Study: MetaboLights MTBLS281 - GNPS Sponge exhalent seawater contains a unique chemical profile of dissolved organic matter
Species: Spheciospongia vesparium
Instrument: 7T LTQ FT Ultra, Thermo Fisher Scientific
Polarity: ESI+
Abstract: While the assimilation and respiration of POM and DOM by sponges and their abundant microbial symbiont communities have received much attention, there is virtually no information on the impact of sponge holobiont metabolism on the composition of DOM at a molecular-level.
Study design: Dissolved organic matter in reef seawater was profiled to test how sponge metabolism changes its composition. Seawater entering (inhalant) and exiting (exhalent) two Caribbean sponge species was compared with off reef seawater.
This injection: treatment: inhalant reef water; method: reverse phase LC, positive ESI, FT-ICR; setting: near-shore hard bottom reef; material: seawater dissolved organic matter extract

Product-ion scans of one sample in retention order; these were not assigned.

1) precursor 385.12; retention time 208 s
MZ                    relative abundance
320.869               26
322.072               22
323.121               65
325.105               54
326.142               23
331.099               25
339.069               126
340.039               38
341.088               131
342.068               28
348.981               165
350.038               44
357.082               23
367.068               1000
368.001               180

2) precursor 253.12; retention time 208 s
MZ                    relative abundance
166.124               32
179.097               30
179.969               25
180.984               27
182.080               31
189.093               32
191.033               45
191.940               51
193.060               92
194.001               50
196.079               33
196.973               44
206.048               54
207.022               279
208.088               47
209.043               72
217.092               71
220.959               46
225.123               51
234.073               283
235.024               1000
235.985               105

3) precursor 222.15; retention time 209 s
MZ                    relative abundance
87.998                47
129.976               46
134.046               24
146.139               65
148.016               214
150.001               68
160.101               25
161.170               33
162.093               78
163.039               25
166.056               32
176.020               159
177.008               70
178.085               172
180.026               90
186.150               32
191.966               23
194.071               85
204.068               1000
205.052               134
207.153               91
212.816               24

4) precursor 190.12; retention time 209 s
MZ                    relative abundance
69.888                187
112.011               51
121.001               541
131.134               145
140.050               134
141.013               51
143.981               183
144.989               163
146.038               245
146.962               322
148.097               206
149.032               79
154.066               57
154.939               60
158.057               317
158.986               167
161.009               595
162.136               538
163.082               82
171.939               1000
173.132               709
175.012               121

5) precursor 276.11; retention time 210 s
MZ                    relative abundance
137.893               224
143.970               37
167.962               313
185.956               864
188.102               40
201.971               46
203.935               38
212.152               52
214.050               50
216.060               96
217.063               60
230.087               354
231.046               81
232.057               241
233.060               46
234.024               53
240.094               85
244.066               48
248.118               86
257.079               90
258.064               1000
259.043               250

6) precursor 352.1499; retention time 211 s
MZ                    relative abundance
222.876               38
262.118               25
264.207               21
273.224               20
278.328               33
280.182               20
288.049               26
289.111               28
290.172               60
291.242               45
292.233               70
306.179               161
307.124               54
308.091               150
309.290               22
316.137               112
317.010               43
321.164               22
324.115               59
333.162               88
334.093               1000
335.092               255

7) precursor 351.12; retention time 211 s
MZ                    relative abundance
246.038               25
263.144               21
279.032               24
287.254               44
288.102               42
289.184               93
290.242               30
291.130               55
292.171               25
305.075               136
306.180               46
307.095               111
315.159               134
316.213               35
323.072               27
332.206               181
333.109               1000
334.125               161

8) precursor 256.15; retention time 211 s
MZ                    relative abundance
142.016               35
149.930               36
167.007               26
181.072               28
182.054               56
192.017               35
194.182               87
196.034               150
197.090               38
198.118               26
208.101               24
210.050               118
211.061               50
212.074               120
213.035               29
214.210               27
220.033               102
224.045               35
228.144               45
237.032               48
238.104               1000
239.032               188

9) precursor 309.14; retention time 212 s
MZ                    relative abundance
124.008               24
190.054               26
204.144               24
212.125               27
221.982               39
235.149               28
246.136               44
247.141               72
248.079               44
249.109               27
250.130               53
262.180               36
263.095               124
264.149               93
265.122               114
266.203               30
272.029               22
273.097               79
281.095               48
290.199               206
291.125               1000
292.088               180

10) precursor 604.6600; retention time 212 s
MZ                    relative abundance
498.093               50
514.198               39
517.167               37
521.943               75
522.448               36
524.056               41
531.171               38
540.258               52
542.154               87
543.166               77
547.034               48
549.811               61
558.927               103
560.282               132
561.257               145
568.063               178
569.110               239
586.129               1000
587.116               747
588.051               44
588.555               37
594.885               50

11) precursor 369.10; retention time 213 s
MZ                    relative abundance
281.106               23
290.320               20
294.186               21
305.186               28
306.128               36
307.104               63
308.092               33
309.181               50
310.251               22
322.243               31
323.065               116
324.148               50
325.102               93
332.126               28
333.039               87
334.158               33
341.108               25
350.179               261
351.000               1000
352.067               147

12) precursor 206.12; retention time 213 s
MZ                    relative abundance
121.062               23
123.936               23
134.123               27
136.063               42
138.064               30
146.072               71
146.989               41
148.127               57
149.053               23
150.114               58
152.084               26
160.081               271
162.114               124
163.101               56
164.084               189
173.931               56
176.879               49
178.015               331
187.964               1000
188.946               277
191.073               40
196.764               69

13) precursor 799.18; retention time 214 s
MZ                    relative abundance
392.846               91
423.119               248
431.187               102
462.037               177
467.305               89
473.087               124
502.173               112
550.366               177
582.225               105
595.222               171
612.023               173
654.079               105
689.236               153
718.378               87
726.894               147
735.278               246
737.304               109
754.637               99
755.233               296
780.493               967
781.315               1000
782.450               187

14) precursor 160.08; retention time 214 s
MZ                    relative abundance
72.038                22
76.046                33
84.941                158
88.069                102
98.072                89
99.914                62
101.010               67
109.958               23
113.121               22
113.939               161
115.001               45
116.055               26
117.059               44
118.014               205
119.117               21
124.096               71
128.023               339
131.954               186
141.976               1000
142.986               182

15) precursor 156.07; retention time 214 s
MZ                    relative abundance
59.900                30
85.923                21
95.901                50
96.947                67
97.926                25
109.926               209
111.019               37
113.030               32
113.882               1000
123.843               105
127.917               172
137.915               911
139.034               157

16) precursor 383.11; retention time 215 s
MZ                    relative abundance
293.233               21
303.194               22
319.155               43
321.168               56
322.190               22
323.124               24
337.058               141
338.071               26
339.017               124
347.154               95
348.137               23
355.191               35
364.305               45
365.089               1000
366.184               119

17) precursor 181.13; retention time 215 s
MZ                    relative abundance
71.903                429
106.925               45
111.895               81
113.084               24
119.014               32
121.062               76
121.936               41
123.060               22
125.019               98
134.977               222
135.906               61
137.142               75
137.926               35
139.021               228
144.902               28
148.995               142
151.006               34
153.085               213
163.070               1000
163.963               301
166.124               120

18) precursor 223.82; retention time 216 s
MZ                    relative abundance
149.076               62
150.002               66
151.081               49
161.003               53
162.114               43
163.016               126
164.046               92
165.091               87
166.085               46
167.906               47
177.003               199
178.014               209
179.035               284
179.937               145
181.009               111
182.000               96
186.931               63
195.090               263
196.121               107
205.038               985
206.005               1000
207.093               170

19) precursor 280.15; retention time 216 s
MZ                    relative abundance
133.983               35
165.061               40
194.167               33
206.038               64
216.209               69
218.153               79
219.141               32
220.147               83
221.089               43
222.106               38
234.125               280
235.143               59
236.189               148
237.220               53
238.094               29
244.103               106
248.130               61
252.067               53
261.143               28
262.046               1000
263.141               142
270.911               39

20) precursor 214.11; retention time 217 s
MZ                    relative abundance
122.035               186
123.050               22
126.002               36
150.014               105
154.045               152
157.978               24
168.036               1000
168.879               21
178.071               22
186.130               61
195.136               24
196.078               570
197.059               27

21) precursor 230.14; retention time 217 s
MZ                    relative abundance
152.030               37
156.027               109
162.043               1000
165.989               25
170.030               134
184.066               65
186.088               25
186.898               22
188.043               30
194.121               84
198.151               28
198.834               23
202.224               60
212.079               542
212.989               54

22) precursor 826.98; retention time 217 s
MZ                    relative abundance
298.130               254
391.315               110
398.171               120
413.250               157
429.917               208
560.239               126
609.663               123
710.225               140
737.897               150
746.655               125
747.361               370
762.886               144
764.095               111
764.930               127
782.347               720
788.903               127
790.324               560
791.105               272
800.113               191
808.110               832
808.648               434
809.247               1000

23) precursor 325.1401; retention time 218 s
MZ                    relative abundance
251.157               23
253.049               29
263.045               54
264.065               37
265.108               30
268.134               181
269.077               280
279.009               152
280.080               48
281.036               174
289.022               87
290.040               32
296.994               52
307.016               1000
308.015               135

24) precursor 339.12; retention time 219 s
MZ                    relative abundance
275.132               31
277.076               55
278.024               31
279.082               37
280.051               22
293.098               100
294.147               38
295.148               119
303.074               71
304.102               35
311.107               37
320.161               78
321.107               1000
322.045               134

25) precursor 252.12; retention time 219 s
MZ                    relative abundance
164.062               55
190.099               27
192.006               41
206.091               94
207.081               26
208.103               70
209.979               25
216.051               42
220.022               56
224.096               37
233.047               96
234.082               1000
235.065               63

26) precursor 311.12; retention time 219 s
MZ                    relative abundance
238.144               21
247.100               43
249.087               64
250.123               31
251.083               57
265.075               115
265.989               51
267.101               135
275.037               93
276.026               27
283.201               32
293.079               1000
293.972               141

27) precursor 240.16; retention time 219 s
MZ                    relative abundance
154.047               29
166.060               86
176.072               28
178.018               35
180.099               196
182.187               23
184.120               29
194.080               171
195.214               36
196.052               89
204.137               37
207.965               33
210.181               25
212.143               185
222.086               1000
223.040               113

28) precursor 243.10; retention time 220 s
MZ                    relative abundance
127.042               76
128.017               47
156.127               62
168.166               46
169.072               73
179.018               48
180.091               46
181.091               58
182.037               84
183.081               109
184.202               66
196.172               68
197.064               292
198.089               53
199.000               83
201.079               129
207.040               142
211.156               51
214.981               137
224.115               264
225.043               1000
225.992               226

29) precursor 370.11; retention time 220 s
MZ                    relative abundance
281.246               29
296.150               27
305.205               24
306.010               29
307.202               36
308.118               55
309.107               41
310.088               57
311.128               32
316.129               23
323.104               62
324.104               109
325.135               72
326.161               95
327.241               24
333.128               39
334.047               151
335.134               38
341.287               21
351.088               356
352.094               1000
353.008               203

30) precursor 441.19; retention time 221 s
MZ                    relative abundance
351.170               20
352.187               33
360.177               26
361.199               27
367.116               23
379.114               74
380.180               31
381.161               30
387.075               29
395.049               94
396.348               30
397.249               90
398.057               34
405.040               132
406.065               63
413.074               20
422.097               62
423.080               1000
424.149               212

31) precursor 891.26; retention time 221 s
MZ                    relative abundance
273.210               200
295.187               222
305.220               135
328.995               159
392.340               192
413.484               315
432.163               255
439.262               231
447.148               305
611.264               323
616.179               210
769.167               181
786.272               182
796.347               167
810.487               189
846.375               513
855.195               353
860.295               235
862.018               169
872.345               1000
873.131               917
874.235               137

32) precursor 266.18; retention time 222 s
MZ                    relative abundance
164.060               111
180.012               62
201.982               21
204.069               38
206.078               115
207.177               22
208.095               27
220.067               98
222.096               74
223.986               25
230.079               29
238.051               69
248.056               1000
249.041               91

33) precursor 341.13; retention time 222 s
MZ                    relative abundance
250.994               28
253.079               29
276.985               32
279.094               56
280.013               42
281.081               44
295.118               116
296.146               59
297.053               94
298.121               27
304.999               139
305.936               25
313.068               29
322.125               82
323.027               1000
324.051               201
331.877               20

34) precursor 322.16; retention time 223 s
MZ                    relative abundance
218.168               30
220.124               30
232.033               25
234.027               27
248.148               53
250.111               29
258.020               40
260.123               75
262.142               50
263.044               29
264.120               33
276.148               176
277.085               50
278.126               146
278.957               31
280.302               27
286.157               53
287.161               30
290.188               46
294.129               43
304.168               1000
305.038               209

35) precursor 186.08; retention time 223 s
MZ                    relative abundance
88.038                52
97.914                50
98.950                26
112.059               35
115.938               26
123.972               38
125.943               195
126.928               34
129.878               32
137.896               50
139.978               166
141.019               36
142.024               72
143.955               176
150.158               40
154.045               26
155.833               23
158.075               72
168.005               1000
169.179               64
177.086               31

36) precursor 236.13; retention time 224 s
MZ                    relative abundance
136.075               36
149.099               26
149.907               28
152.017               30
162.205               23
163.923               24
174.096               31
175.943               74
177.037               22
178.112               26
180.196               46
190.050               162
191.177               30
192.048               107
193.078               30
194.091               57
200.973               43
204.009               30
208.108               119
218.089               1000
218.949               122
227.256               47

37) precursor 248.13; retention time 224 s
MZ                    relative abundance
148.063               30
162.111               64
164.002               35
172.017               31
176.117               49
184.033               63
186.096               48
188.110               38
189.071               51
190.003               40
202.061               282
203.072               93
204.098               265
205.140               47
206.020               104
212.078               60
216.030               53
219.262               49
220.133               157
230.121               1000
230.970               211
233.164               59

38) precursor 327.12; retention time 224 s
MZ                    relative abundance
195.110               46
227.161               27
248.921               21
254.197               31
263.232               35
265.099               63
266.155               29
267.025               67
268.122               36
269.148               20
270.265               25
281.001               104
282.125               30
283.058               71
285.131               23
291.013               159
291.997               22
299.196               32
308.115               49
309.068               1000
309.949               214

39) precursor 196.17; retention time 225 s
MZ                    relative abundance
83.906                210
136.048               76
136.993               29
140.034               24
149.981               107
151.990               33
153.976               86
161.077               37
164.048               24
168.079               74
177.993               1000
179.039               79

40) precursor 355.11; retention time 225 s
MZ                    relative abundance
110.951               41
237.131               22
251.036               66
291.196               32
293.062               55
294.223               39
295.020               35
301.220               28
309.077               117
310.192               44
311.084               100
319.011               86
322.998               24
327.161               31
336.263               107
337.020               1000
338.052               160

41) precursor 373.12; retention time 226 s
MZ                    relative abundance
286.071               23
309.033               43
310.143               37
311.241               59
312.066               33
313.103               45
314.062               31
318.973               26
326.070               24
327.139               147
328.104               98
329.193               88
330.094               26
336.117               27
337.003               162
337.964               37
345.156               38
354.097               356
355.059               1000
356.019               219
363.931               25
373.122               25

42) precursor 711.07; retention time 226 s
MZ                    relative abundance
267.086               59
356.982               56
411.952               55
414.986               62
470.368               56
612.192               100
622.230               76
629.310               158
631.045               54
639.407               56
646.937               63
658.100               75
664.699               90
665.355               96
666.270               115
666.905               131
667.429               76
674.302               75
674.943               181
692.188               630
693.141               1000
694.150               87

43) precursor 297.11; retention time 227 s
MZ                    relative abundance
164.181               32
209.169               37
223.131               32
233.132               35
234.146               38
235.130               76
236.088               82
237.073               86
238.090               60
250.166               65
251.013               133
252.144               78
253.104               180
254.314               32
261.080               86
262.065               34
265.129               46
266.106               42
269.140               58
278.146               361
279.078               1000
280.084               197

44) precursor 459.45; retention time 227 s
MZ                    relative abundance
355.052               26
370.098               35
379.056               27
382.246               36
396.235               26
397.148               81
398.300               44
399.136               37
400.236               38
405.170               25
406.310               26
413.112               117
414.013               75
415.202               111
416.299               97
423.034               141
424.024               170
427.521               41
430.985               25
441.058               1000
442.059               591
442.924               38

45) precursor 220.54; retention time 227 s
MZ                    relative abundance
135.902               34
147.027               56
160.109               38
161.074               134
162.099               58
164.122               47
174.079               201
175.034               1000
176.059               146
177.008               155
177.964               185
179.005               117
186.009               42
187.880               75
189.162               39
190.157               42
191.991               190
193.080               127
202.047               848
203.086               817
204.100               218
206.095               44

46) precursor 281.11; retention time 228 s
MZ                    relative abundance
164.158               27
165.966               56
174.117               27
179.028               26
193.164               33
207.154               42
208.121               31
217.167               47
218.041               46
219.157               85
220.078               78
221.097               56
234.064               51
235.081               132
236.046               49
237.112               175
245.103               99
249.120               42
253.138               83
262.162               188
263.129               1000
264.080               129

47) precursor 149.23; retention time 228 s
MZ                    relative abundance
55.034                27
71.952                23
78.976                20
85.067                59
86.908                63
88.116                67
90.020                52
93.062                79
104.122               37
105.031               99
105.990               221
107.967               116
120.062               49
121.084               648
122.032               97
131.042               1000
131.998               465

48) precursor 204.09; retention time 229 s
MZ                    relative abundance
125.949               358
137.908               71
140.077               34
142.094               27
144.139               40
148.010               21
158.015               84
159.080               21
160.185               22
161.945               60
167.960               229
173.161               25
176.050               130
185.984               1000
187.163               70
189.050               27

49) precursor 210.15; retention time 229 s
MZ                    relative abundance
84.004                54
110.072               51
138.029               27
147.134               38
148.097               33
148.924               45
150.129               78
151.181               34
151.970               39
153.944               77
164.043               254
164.908               39
165.957               100
167.053               50
168.070               126
168.801               25
174.023               58
177.969               37
182.001               186
191.975               1000
193.112               144
195.056               67

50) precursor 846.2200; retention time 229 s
MZ                    relative abundance
281.074               99
340.201               153
419.157               110
422.148               170
426.387               113
434.046               210
479.463               132
519.486               109
531.369               183
547.074               154
568.982               100
572.103               116
666.249               195
686.321               115
766.371               213
793.112               232
800.565               138
802.138               384
806.459               132
819.329               207
827.322               426
828.104               1000

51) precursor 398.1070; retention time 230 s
MZ                    relative abundance
318.222               36
334.149               42
336.204               43
338.273               29
343.914               22
352.159               132
354.205               116
355.097               24
362.121               135
362.946               35
366.396               21
379.139               56
380.087               1000
381.184               180
388.858               20

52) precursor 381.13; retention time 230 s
MZ                    relative abundance
291.128               44
307.154               29
317.104               27
319.126               81
320.276               33
321.063               31
322.362               25
335.032               128
336.053               40
337.223               145
338.011               26
345.036               99
353.208               24
363.101               1000
364.050               109

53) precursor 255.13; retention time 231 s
MZ                    relative abundance
112.060               58
152.103               67
166.070               46
168.131               67
192.174               47
193.051               57
194.045               73
195.094               110
196.183               85
208.083               48
209.126               177
210.141               106
211.057               84
214.078               106
218.109               51
218.982               68
222.907               73
227.014               101
236.033               347
237.035               1000
237.960               379
245.836               44

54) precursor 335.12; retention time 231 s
MZ                    relative abundance
168.118               24
217.055               23
230.175               22
245.218               28
247.194               24
271.239               40
272.223               32
273.177               102
274.098               33
275.117               39
276.155               36
289.086               121
290.128               89
291.171               140
292.171               101
293.103               25
299.101               68
306.984               42
316.180               43
317.056               1000
318.028               246
326.170               33

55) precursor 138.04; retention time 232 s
MZ                    relative abundance
57.900                82
66.958                36
68.954                41
72.047                128
81.992                85
84.062                64
93.000                92
94.983                238
96.047                951
96.856                395
97.856                103
109.116               71
109.953               1000
110.945               394
119.908               933
120.921               980

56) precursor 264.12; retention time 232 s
MZ                    relative abundance
160.113               60
177.996               24
190.058               26
192.108               21
202.033               31
204.031               39
205.093               24
206.133               29
218.066               107
218.991               35
220.121               93
228.123               44
236.064               74
246.090               1000
247.033               51

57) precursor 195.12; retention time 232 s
MZ                    relative abundance
88.872                895
106.958               81
132.992               1000
135.007               26
137.956               61
139.059               53
148.937               33
149.889               32
151.076               236
152.038               25
152.994               44
167.048               76
176.944               775
178.004               68

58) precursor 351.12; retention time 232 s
MZ                    relative abundance
243.238               25
262.146               22
271.160               31
277.096               25
286.983               40
289.107               75
290.172               47
291.082               26
292.006               24
297.072               24
304.183               39
305.103               162
306.071               106
307.106               124
308.037               36
315.041               136
315.945               35
323.246               32
332.159               201
333.082               1000
334.026               212
342.329               33

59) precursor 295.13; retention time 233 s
MZ                    relative abundance
177.189               22
179.020               33
207.069               24
208.044               24
222.122               25
231.150               40
232.222               22
233.142               69
234.075               106
235.166               61
236.153               36
248.022               28
249.077               144
250.041               65
251.083               143
252.075               32
259.108               115
267.011               55
276.140               167
277.103               1000
278.120               152
295.126               101

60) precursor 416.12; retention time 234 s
MZ                    relative abundance
344.107               27
351.950               34
354.166               79
355.131               25
356.228               36
370.055               80
371.131               76
372.084               108
372.942               34
380.133               178
380.975               55
385.246               29
388.247               23
397.130               110
398.040               1000
398.998               205

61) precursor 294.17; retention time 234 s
MZ                    relative abundance
164.060               45
195.088               40
204.022               45
205.958               48
208.020               46
216.192               75
222.024               33
230.060               66
232.097               138
233.135               55
234.106               327
235.276               54
235.947               49
248.059               265
249.072               100
250.079               266
251.097               43
258.039               104
259.130               33
266.029               77
276.066               1000
277.083               308

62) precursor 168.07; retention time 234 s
MZ                    relative abundance
96.988                37
98.021                55
107.943               55
108.983               53
111.087               47
112.058               98
121.988               41
124.029               99
125.027               21
125.936               1000
127.057               25
135.988               361
138.042               142
139.921               219
140.874               36
149.979               925
150.934               115

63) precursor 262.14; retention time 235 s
MZ                    relative abundance
146.181               33
172.118               47
174.071               36
176.027               37
188.146               45
189.197               43
189.991               48
198.074               36
200.026               120
202.075               114
203.205               53
216.042               449
217.108               141
218.120               301
219.016               115
220.101               106
226.009               107
230.178               55
234.189               107
244.114               1000
245.007               342
247.156               173
